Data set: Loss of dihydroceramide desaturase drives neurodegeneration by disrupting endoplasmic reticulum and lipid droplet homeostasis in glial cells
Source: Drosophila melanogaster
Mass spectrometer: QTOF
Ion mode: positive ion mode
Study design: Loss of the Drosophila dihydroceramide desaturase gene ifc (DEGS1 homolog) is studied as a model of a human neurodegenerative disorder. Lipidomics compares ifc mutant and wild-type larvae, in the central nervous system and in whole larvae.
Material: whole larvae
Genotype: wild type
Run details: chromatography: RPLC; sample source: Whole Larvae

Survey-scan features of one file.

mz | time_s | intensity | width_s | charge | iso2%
500.379 | 129 | 5.5e3 | 6 | 1 | -
374.290 | 129 | 2.6e3 | 6 | 1 | -
957.944 | 129 | 1.6e3 | 4 | - | -
123.052 | 129 | 2.0e3 | 28 | - | -
235.190 | 129 | 1.4e3 | 4 | - | -
306.193 | 129 | 1.3e3 | 3 | - | -
1016.415 | 130 | 2.1e3 | 4 | - | -
516.333 | 130 | 1.7e3 | 3 | 1 | -
217.997 | 130 | 1.6e3 | 10 | - | -
111.089 | 130 | 2.1e3 | 26 | - | -
439.173 | 130 | 1.7e3 | 3 | - | -
163.117 | 130 | 1.7e3 | 30 | - | -
432.232 | 130 | 1.7e3 | 7 | - | -
242.284 | 130 | 1.5e3 | 4 | - | -
415.211 | 131 | 2.8e3 | 4 | 1 | -
398.313 | 131 | 2.3e3 | 6 | 1 | -
418.244 | 131 | 2.1e3 | 4 | - | -
453.167 | 131 | 1.6e3 | 4 | - | -
498.805 | 131 | 1.9e3 | 5 | 2 | -
291.216 | 131 | 1.8e3 | 4 | - | -
1016.781 | 132 | 1.9e3 | 16 | - | -
1042.532 | 132 | 1.5e3 | 16 | - | -
380.254 | 132 | 2.0e3 | 8 | 1 | -
225.112 | 132 | 1.5e3 | 4 | - | -
357.286 | 132 | 1.5e3 | 10 | - | -
241.222 | 133 | 3.2e3 | 36 | 1 | -
165.054 | 133 | 2.8e3 | 23 | - | -
274.274 | 133 | 5.7e3 | 7 | 1 | -
1016.325 | 133 | 1.5e3 | 7 | - | -
1016.690 | 134 | 2.6e3 | 12 | - | -
94.040 | 134 | 1.9e3 | 5 | - | -
239.225 | 134 | 9.0e3 | 43 | - | -
127.073 | 134 | 3.7e3 | 37 | - | -
275.186 | 134 | 2.6e3 | 4 | - | -
1016.597 | 134 | 2.4e3 | 3 | - | -
256.227 | 135 | 3.3e3 | 4 | 1 | -
228.268 | 135 | 1.7e3 | 4 | - | -
610.814 | 135 | 1.6e3 | 73 | - | -
1053.334 | 135 | 1.4e3 | 5 | - | -
225.209 | 135 | 4.2e3 | 27 | - | -
458.348 | 135 | 2.8e3 | 5 | 1 | -
101.071 | 135 | 2.0e3 | 20 | - | -
228.232 | 136 | 4.2e3 | 4 | 1 | -
582.247 | 136 | 2.8e3 | 4 | - | -
1042.630 | 136 | 1.6e3 | 15 | - | -
242.917 | 136 | 2.2e3 | 47 | - | -
556.405 | 137 | 2.7e3 | 6 | 1 | -
236.908 | 137 | 1.9e3 | 28 | - | -
976.304 | 137 | 1.4e3 | 9 | - | -
220.935 | 137 | 4.6e3 | 87 | - | -
356.280 | 138 | 3.9e3 | 5 | - | -
434.852 | 138 | 1.8e3 | 74 | - | -
246.152 | 138 | 9.4e3 | 5 | 1 | -
271.275 | 138 | 3.6e3 | 3 | - | -
878.027 | 138 | 1.9e3 | 8 | - | -
345.202 | 139 | 3.1e3 | 5 | - | -
512.344 | 139 | 2.0e3 | 5 | 1 | -
359.219 | 139 | 1.4e3 | 6 | - | -
171.102 | 139 | 1.4e3 | 6 | - | -
388.269 | 139 | 4.5e3 | 5 | 1 | -
402.286 | 139 | 4.3e3 | 4 | 1 | -
374.254 | 139 | 2.1e3 | 5 | 1 | -
55.018 | 139 | 1.9e3 | 5 | - | -
229.144 | 139 | 1.6e3 | 5 | - | -
484.348 | 139 | 1.5e3 | 6 | - | -
558.421 | 140 | 3.6e3 | 6 | 1 | -
350.195 | 141 | 4.7e3 | 4 | 1 | -
285.206 | 141 | 2.8e3 | 4 | - | -
158.154 | 141 | 2.3e3 | 4 | - | -
366.168 | 141 | 3.9e3 | 5 | 1 | -
530.275 | 141 | 3.8e3 | 4 | 1 | -
429.333 | 141 | 1.9e3 | 4 | 1 | -
310.258 | 141 | 1.7e3 | 4 | - | -
148.060 | 141 | 1.5e3 | 7 | - | -
443.275 | 141 | 1.5e3 | 4 | - | -
255.157 | 141 | 1.4e3 | 4 | - | -
459.249 | 142 | 8.2e3 | 5 | 1 | 8
488.301 | 142 | 7.7e3 | 5 | 1 | 11
473.265 | 142 | 7.1e3 | 4 | - | -
474.279 | 142 | 3.5e3 | 5 | 1 | -
293.232 | 142 | 2.6e3 | 5 | - | -
456.353 | 142 | 2.1e3 | 6 | - | -
147.076 | 142 | 9.9e3 | 35 | - | -
281.138 | 142 | 3.0e3 | 5 | 1 | -
135.083 | 142 | 2.9e3 | 7 | - | -
91.054 | 142 | 2.6e3 | 5 | - | -
437.194 | 142 | 2.5e3 | 6 | 1 | -
372.249 | 142 | 1.4e3 | 5 | - | -
119.086 | 143 | 3.9e3 | 5 | - | -
102.055 | 143 | 2.5e3 | 22 | - | -
131.053 | 143 | 1.9e3 | 28 | - | -
418.879 | 143 | 2.8e3 | 77 | - | -
878.109 | 143 | 1.8e3 | 5 | - | -
1242.281 | 143 | 1.5e3 | 7 | - | -
301.285 | 144 | 1.0e4 | 5 | 1 | -
957.663 | 144 | 1.7e3 | 18 | - | -
214.253 | 144 | 5.8e3 | 5 | 1 | -
241.231 | 144 | 4.2e3 | 4 | - | -
456.835 | 144 | 1.4e3 | 51 | - | -
200.237 | 145 | 6.3e3 | 4 | 1 | -
258.243 | 145 | 2.6e3 | 4 | - | -
440.862 | 145 | 1.7e3 | 40 | - | -
355.242 | 145 | 1.4e3 | 27 | - | -
383.302 | 145 | 5.3e3 | 5 | 1 | -
290.269 | 145 | 3.4e3 | 5 | 1 | -
1053.531 | 145 | 1.8e3 | 8 | - | -
85.076 | 146 | 2.6e3 | 185 | - | -
958.027 | 146 | 1.7e3 | 8 | - | -
1118.561 | 146 | 1.5e3 | 5 | - | -
1053.429 | 147 | 1.5e3 | 19 | - | -
1018.513 | 147 | 1.5e3 | 7 | - | -
440.277 | 148 | 3.5e3 | 4 | 1 | -
1042.431 | 148 | 1.4e3 | 6 | - | -
1118.158 | 148 | 2.0e3 | 49 | - | -
194.118 | 149 | 7.1e3 | 4 | 1 | -
272.259 | 149 | 2.6e3 | 5 | 1 | -
957.846 | 149 | 2.4e3 | 20 | - | -
877.943 | 149 | 1.4e3 | 25 | 2 | -
249.206 | 149 | 2.7e3 | 5 | - | -
878.025 | 150 | 2.0e3 | 24 | - | -
878.276 | 150 | 1.7e3 | 6 | - | -
241.223 | 151 | 2.3e3 | 5 | - | -
614.448 | 151 | 2.2e3 | 6 | - | -
369.258 | 151 | 1.4e3 | 2 | - | -
958.033 | 151 | 1.4e3 | 10 | - | -
376.260 | 152 | 4.5e3 | 5 | 1 | -
288.290 | 153 | 5.5e3 | 5 | 1 | -
368.280 | 153 | 5.3e3 | 5 | 1 | -
616.462 | 153 | 2.7e3 | 7 | - | -
428.180 | 153 | 1.8e3 | 13 | - | -
346.249 | 154 | 7.7e3 | 7 | 1 | -
422.313 | 154 | 7.7e3 | 5 | 1 | 7
408.224 | 154 | 1.9e3 | 5 | 1 | -
318.254 | 154 | 7.8e3 | 7 | 1 | -
562.204 | 154 | 3.5e3 | 5 | 1 | -
789.433 | 154 | 2.9e3 | 5 | 1 | 59
582.440 | 154 | 2.6e3 | 4 | - | -
83.060 | 155 | 1.0e4 | 12 | - | -
82.053 | 155 | 6.4e3 | 6 | - | -
95.060 | 155 | 4.6e3 | 7 | - | -
93.044 | 155 | 4.3e3 | 13 | - | -
172.170 | 155 | 3.2e3 | 4 | - | -
465.380 | 155 | 2.8e3 | 5 | 1 | -
749.493 | 155 | 2.7e3 | 3 | - | -
81.045 | 155 | 2.6e3 | 7 | - | -
584.186 | 155 | 2.4e3 | 4 | 1 | -
320.308 | 155 | 8.2e3 | 4 | 1 | -
426.181 | 155 | 3.9e3 | 13 | - | -
306.292 | 155 | 3.6e3 | 4 | 1 | -
450.291 | 155 | 1.9e3 | 3 | 1 | -
387.193 | 156 | 7.6e3 | 5 | 1 | -
778.463 | 156 | 4.1e3 | 4 | 1 | 18
134.045 | 156 | 3.5e3 | 4 | - | -
404.220 | 156 | 2.8e3 | 5 | - | -
338.194 | 156 | 2.6e3 | 5 | - | -
502.256 | 156 | 2.1e3 | 5 | 1 | -
958.118 | 156 | 1.6e3 | 9 | - | -
354.168 | 156 | 1.5e3 | 6 | - | -
488.313 | 156 | 9.2e3 | 6 | 1 | -
270.243 | 156 | 6.3e3 | 6 | 1 | -
474.296 | 156 | 4.3e3 | 5 | 1 | 12
431.231 | 156 | 3.8e3 | 4 | - | -
445.246 | 156 | 3.4e3 | 4 | 1 | -
336.261 | 156 | 1.5e3 | 7 | - | -
425.148 | 157 | 1.4e3 | 5 | - | -
514.395 | 157 | 1.4e3 | 6 | - | -
595.287 | 157 | 7.8e3 | 4 | 1 | -
230.248 | 157 | 6.7e3 | 6 | - | -
577.277 | 157 | 4.0e3 | 5 | 1 | -
432.237 | 157 | 3.3e3 | 5 | 1 | -
473.264 | 157 | 2.9e3 | 4 | - | -
335.258 | 158 | 7.1e3 | 5 | - | -
459.249 | 158 | 3.1e3 | 6 | - | -
617.269 | 158 | 2.5e3 | 5 | 1 | -
516.332 | 158 | 6.2e3 | 7 | 1 | -
453.167 | 158 | 4.5e3 | 14 | 1 | 13
878.192 | 158 | 2.5e3 | 8 | - | -
530.275 | 158 | 1.8e3 | 7 | - | -
354.228 | 159 | 5.0e3 | 4 | - | -
502.317 | 159 | 3.2e3 | 6 | 1 | -
119.085 | 159 | 1.5e3 | 6 | - | -
437.194 | 160 | 2.0e3 | 13 | - | -
311.222 | 160 | 2.0e3 | 11 | 1 | -
298.187 | 160 | 1.4e3 | 19 | - | -
260.170 | 161 | 1.4e3 | 5 | - | -
877.856 | 161 | 1.8e3 | 15 | 2 | -
958.018 | 162 | 1.4e3 | 9 | - | -
957.666 | 162 | 2.3e3 | 3 | - | -
1016.872 | 162 | 1.7e3 | 15 | - | -
355.240 | 163 | 1.6e3 | 9 | - | -
342.228 | 163 | 2.2e3 | 5 | 1 | 24
165.055 | 164 | 2.5e3 | 34 | - | -
330.228 | 165 | 3.3e3 | 4 | 1 | -
141.091 | 165 | 1.6e3 | 4 | - | -
113.061 | 166 | 4.1e3 | 5 | - | -
453.229 | 166 | 1.3e3 | 23 | - | -
616.823 | 166 | 1.5e3 | 30 | - | -
672.487 | 167 | 1.6e3 | 5 | 1 | -
577.277 | 167 | 3.5e3 | 5 | 1 | -
595.287 | 167 | 2.1e3 | 5 | - | -
